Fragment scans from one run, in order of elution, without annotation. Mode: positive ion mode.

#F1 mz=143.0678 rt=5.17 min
strong (>30%): 143.0677 137.9711 119.9605 101.9500
medium (5-30%): 120.0234 114.1153 100.1121 97.0077 71.9521 56.9652 56.9426
weak (<5%): 137.9996 104.0095 78.9970 72.0808

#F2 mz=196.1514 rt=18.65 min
strong (>30%): 173.1356 91.0574
medium (5-30%): 196.1519 107.0523 105.0730 93.0366 81.0699 79.0211 73.0468 62.9899 61.0107
weak (<5%): 155.1258 145.1044 117.0733 114.0739 95.0160 81.0004 75.0262

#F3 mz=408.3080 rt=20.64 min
strong (>30%): 266.1723 250.1776 221.1749 81.0185
medium (5-30%): 408.3109 406.2936 362.3010 236.1622 94.0266
weak (<5%): 315.3100 250.2015 248.1636 222.1834 220.1681 206.1528 192.1367 178.1198 176.8154 164.1044 150.0895 72.0132

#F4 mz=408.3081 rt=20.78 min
strong (>30%): 266.1726 250.1777 221.1748 81.0185
medium (5-30%): 362.3027 236.1615 220.1682 206.1526 94.0263
weak (<5%): 332.1528 294.1685 250.2019 221.1951 195.0272 192.1365 178.1202 164.1057 150.0891 146.9030 136.0736 122.0572 101.0464

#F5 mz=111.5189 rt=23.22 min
strong (>30%): 89.0020 88.0043
medium (5-30%): 98.0073 97.0097 79.9967 78.9989
weak (<5%): 59.9305 57.9351

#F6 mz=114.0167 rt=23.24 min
strong (>30%): 91.0011 81.9959 71.0292
medium (5-30%): 100.0060 62.0240
weak (<5%): 80.0345 72.9903 72.9372

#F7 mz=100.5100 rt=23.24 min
strong (>30%): 89.0020
medium (5-30%): 98.0073 79.9967 76.9329 59.9305 59.0607

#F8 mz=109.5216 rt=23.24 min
strong (>30%): 87.0041 77.9988
medium (5-30%): 74.9977 65.9925
weak (<5%): 105.0035 98.0138 96.0093 90.9476 89.0082 85.0070 84.0029 72.9371 71.9404 68.9934 56.9873

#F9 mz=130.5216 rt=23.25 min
strong (>30%): 126.9721 113.9637 87.0041 85.0068 77.9988
medium (5-30%): 76.0015 67.9351
weak (<5%): 128.9644 128.9516 97.0162 94.0122 90.0044 89.9399 85.9456 72.9372 68.9936 51.9404

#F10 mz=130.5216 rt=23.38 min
strong (>30%): 87.0041 77.9988
medium (5-30%): 125.9610 113.9638 85.0069
weak (<5%): 126.9722 107.9505 96.0096 90.9477 89.9399 72.9372 71.9294 68.9935 67.9350

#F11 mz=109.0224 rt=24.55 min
strong (>30%): 86.0064 77.0011
weak (<5%): 95.0118 74.9979 70.9420

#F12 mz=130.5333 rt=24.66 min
strong (>30%): 87.0041 77.9988
medium (5-30%): 113.9638
weak (<5%): 107.9506 96.0093 89.9399 85.0068 72.9371 71.9295 68.9934

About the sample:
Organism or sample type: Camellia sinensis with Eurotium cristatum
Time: day 0
Medium: 29% initial moisture
Setting: 27 C fermentation temperature
Data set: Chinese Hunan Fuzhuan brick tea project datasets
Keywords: dark tea, solid fermentation, Fuzhuan brick tea
